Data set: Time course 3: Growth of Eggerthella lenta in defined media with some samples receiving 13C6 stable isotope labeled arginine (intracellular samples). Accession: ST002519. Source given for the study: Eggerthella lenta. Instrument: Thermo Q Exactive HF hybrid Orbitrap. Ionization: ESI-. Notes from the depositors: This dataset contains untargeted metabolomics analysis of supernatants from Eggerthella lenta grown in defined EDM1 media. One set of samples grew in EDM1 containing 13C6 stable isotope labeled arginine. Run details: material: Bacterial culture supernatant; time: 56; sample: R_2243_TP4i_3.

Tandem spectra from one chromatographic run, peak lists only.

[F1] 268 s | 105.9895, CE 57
peaks = {56.952: 22, 59.996: 1000, 77.400: 23, 80.119: 21, 84.607: 21, 105.990: 115}

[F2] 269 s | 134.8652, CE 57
peaks = {111.904: 8, 124.115: 8, 134.865: 1000}

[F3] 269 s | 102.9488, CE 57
peaks = {59.014: 1000, 87.925: 276, 89.926: 157}

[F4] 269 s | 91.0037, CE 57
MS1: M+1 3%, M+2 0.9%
peaks = {53.429: 923, 54.676: 841, 72.408: 1000}

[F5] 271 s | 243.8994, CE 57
peaks = {61.988: 1000, 89.926: 26, 103.920: 54, 151.914: 31, 197.907: 171, 199.942: 27, 215.920: 29, 243.900: 367}

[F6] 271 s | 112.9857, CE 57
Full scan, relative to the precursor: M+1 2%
peaks = {68.996: 1000, 112.985: 45}

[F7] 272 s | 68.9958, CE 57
peaks = {53.473: 28, 55.832: 23, 59.481: 25, 61.523: 27, 68.996: 1000}

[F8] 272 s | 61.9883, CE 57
peaks = {61.988: 1000}

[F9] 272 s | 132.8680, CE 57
peaks = {132.844: 16, 132.868: 1000, 132.898: 19}

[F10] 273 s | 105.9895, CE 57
peaks = {51.974: 28, 55.972: 26, 59.996: 1000, 69.900: 28, 79.058: 29, 105.989: 127}

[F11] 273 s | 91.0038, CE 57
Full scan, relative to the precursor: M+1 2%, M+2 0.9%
peaks = {50.943: 1000, 54.994: 940, 61.986: 984, 62.895: 925, 70.045: 979, 70.935: 981, 72.926: 893, 73.074: 918, 75.905: 878, 86.977: 996}

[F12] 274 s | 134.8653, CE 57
peaks = {64.994: 9, 134.865: 1000}

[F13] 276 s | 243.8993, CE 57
peaks = {61.988: 1000, 89.926: 34, 103.920: 27, 105.925: 15, 127.915: 16, 151.913: 26, 197.907: 190, 199.943: 23, 215.920: 38, 243.900: 381}

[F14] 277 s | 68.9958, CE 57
peaks = {54.559: 26, 61.102: 23, 68.996: 1000}

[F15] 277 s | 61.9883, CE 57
peaks = {61.988: 1000}

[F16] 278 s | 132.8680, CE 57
peaks = {84.096: 9, 116.037: 8, 132.868: 1000}

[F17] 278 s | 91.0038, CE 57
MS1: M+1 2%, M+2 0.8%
peaks = {76.083: 963, 83.986: 1000}

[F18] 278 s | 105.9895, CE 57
peaks = {50.110: 24, 59.996: 1000, 91.748: 26, 93.546: 23, 100.213: 28, 105.989: 132}

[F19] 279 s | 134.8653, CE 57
peaks = {89.888: 8, 100.883: 8, 134.865: 1000}

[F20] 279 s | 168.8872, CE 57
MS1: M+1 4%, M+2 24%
peaks = {61.988: 233, 122.872: 20, 122.894: 1000, 122.923: 15, 123.894: 11}

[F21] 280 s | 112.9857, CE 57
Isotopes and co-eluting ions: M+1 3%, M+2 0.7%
peaks = {68.996: 1000, 112.986: 35}

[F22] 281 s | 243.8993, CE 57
peaks = {61.988: 1000, 89.926: 17, 103.920: 39, 151.914: 23, 197.906: 148, 215.920: 29, 243.899: 358}

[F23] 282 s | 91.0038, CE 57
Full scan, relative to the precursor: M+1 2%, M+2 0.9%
peaks = {83.118: 961, 83.526: 1000}

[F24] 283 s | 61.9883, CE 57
peaks = {61.988: 1000}

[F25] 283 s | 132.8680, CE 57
peaks = {55.987: 7, 132.868: 1000}

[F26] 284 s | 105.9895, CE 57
peaks = {59.996: 1000, 87.028: 29, 105.989: 108}

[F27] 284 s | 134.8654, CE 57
peaks = {61.939: 10, 134.865: 1000}

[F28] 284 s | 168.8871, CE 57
peaks = {61.988: 208, 122.866: 10, 122.894: 1000, 122.917: 19}

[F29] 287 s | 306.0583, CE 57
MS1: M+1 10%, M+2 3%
peaks = {61.988: 1000, 266.826: 10}

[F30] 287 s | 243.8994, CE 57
peaks = {61.988: 1000, 63.963: 11, 89.926: 20, 103.920: 44, 104.901: 11, 105.925: 15, 110.024: 23, 111.028: 12, 151.914: 23, 197.906: 153, 201.060: 15, 215.920: 17, 243.900: 339}

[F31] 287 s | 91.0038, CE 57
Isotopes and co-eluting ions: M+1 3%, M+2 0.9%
peaks = {56.837: 935, 61.586: 947, 79.400: 1000, 85.179: 999}

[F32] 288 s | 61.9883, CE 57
peaks = {61.988: 1000}

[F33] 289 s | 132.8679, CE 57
peaks = {56.009: 8, 132.868: 1000}

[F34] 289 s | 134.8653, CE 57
peaks = {71.034: 7, 92.026: 26, 134.865: 1000}

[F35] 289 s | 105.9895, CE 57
peaks = {51.512: 24, 56.310: 29, 59.996: 1000, 69.197: 28, 88.808: 31, 105.989: 137}

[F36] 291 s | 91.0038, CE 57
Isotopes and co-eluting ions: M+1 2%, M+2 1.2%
peaks = {62.655: 893, 64.163: 981, 75.991: 1000, 76.276: 843}

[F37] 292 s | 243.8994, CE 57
peaks = {61.988: 1000, 89.926: 16, 103.920: 39, 105.925: 12, 109.905: 10, 151.914: 16, 197.907: 136, 215.920: 27, 218.770: 23, 243.900: 319}

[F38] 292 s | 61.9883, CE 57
peaks = {61.988: 1000}

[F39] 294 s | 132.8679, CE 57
peaks = {129.974: 8, 132.868: 1000}

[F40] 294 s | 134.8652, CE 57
peaks = {86.006: 6, 107.036: 7, 134.865: 1000}

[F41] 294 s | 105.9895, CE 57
peaks = {56.594: 27, 59.996: 1000, 105.990: 145}

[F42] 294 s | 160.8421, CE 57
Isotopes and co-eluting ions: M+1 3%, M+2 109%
peaks = {61.988: 70, 160.842: 1000}

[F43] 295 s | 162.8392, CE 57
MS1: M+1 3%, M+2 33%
peaks = {61.988: 141, 66.010: 20, 122.142: 19, 162.839: 1000}

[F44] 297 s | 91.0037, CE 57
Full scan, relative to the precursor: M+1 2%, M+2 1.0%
peaks = {64.762: 1000, 78.787: 939}

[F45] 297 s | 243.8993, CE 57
peaks = {61.988: 1000, 89.926: 20, 103.920: 30, 105.925: 18, 151.914: 23, 197.906: 156, 215.921: 30, 243.900: 334}

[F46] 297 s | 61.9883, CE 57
peaks = {61.988: 1000}

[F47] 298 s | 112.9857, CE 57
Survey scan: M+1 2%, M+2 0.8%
peaks = {68.996: 1000, 112.986: 39}

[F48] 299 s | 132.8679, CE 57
peaks = {132.838: 16, 132.868: 1000, 132.892: 11, 133.067: 10}

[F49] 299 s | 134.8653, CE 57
peaks = {127.884: 6, 134.865: 1000}

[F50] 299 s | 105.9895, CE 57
peaks = {54.960: 37, 55.908: 30, 59.996: 1000, 74.086: 33, 105.989: 119}

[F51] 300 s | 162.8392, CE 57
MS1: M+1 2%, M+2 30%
peaks = {61.988: 131, 83.985: 22, 91.949: 21, 162.839: 1000}

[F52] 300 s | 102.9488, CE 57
peaks = {59.014: 1000, 87.925: 920, 89.926: 607, 94.112: 317}

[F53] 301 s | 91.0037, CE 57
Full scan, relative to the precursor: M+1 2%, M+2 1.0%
peaks = {77.373: 1000, 78.467: 863, 80.566: 932, 89.236: 883}

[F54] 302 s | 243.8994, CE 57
peaks = {61.988: 1000, 89.926: 20, 103.920: 41, 105.925: 17, 151.914: 24, 190.931: 15, 197.907: 169, 215.920: 22, 243.900: 403}

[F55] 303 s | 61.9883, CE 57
peaks = {61.988: 1000}

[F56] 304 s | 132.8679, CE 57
peaks = {75.953: 6, 119.086: 6, 121.878: 7, 132.868: 1000}

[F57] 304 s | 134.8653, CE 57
peaks = {134.047: 15, 134.841: 10, 134.865: 1000, 134.895: 19}

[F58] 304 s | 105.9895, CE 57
peaks = {59.483: 34, 59.568: 38, 59.996: 1000, 67.659: 37, 70.673: 38, 75.055: 34, 78.157: 34, 105.989: 124}

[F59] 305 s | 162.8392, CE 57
peaks = {61.988: 73, 67.079: 9, 162.839: 1000}

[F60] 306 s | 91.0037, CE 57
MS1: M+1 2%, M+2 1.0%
peaks = {53.056: 1000, 66.090: 897, 71.531: 904}

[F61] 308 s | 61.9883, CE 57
peaks = {61.988: 1000}

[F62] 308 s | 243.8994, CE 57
peaks = {61.988: 1000, 103.920: 32, 126.977: 19, 151.916: 28, 197.907: 145, 200.910: 17, 243.900: 352}

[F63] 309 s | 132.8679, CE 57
peaks = {132.868: 1000, 132.893: 14, 133.067: 10}
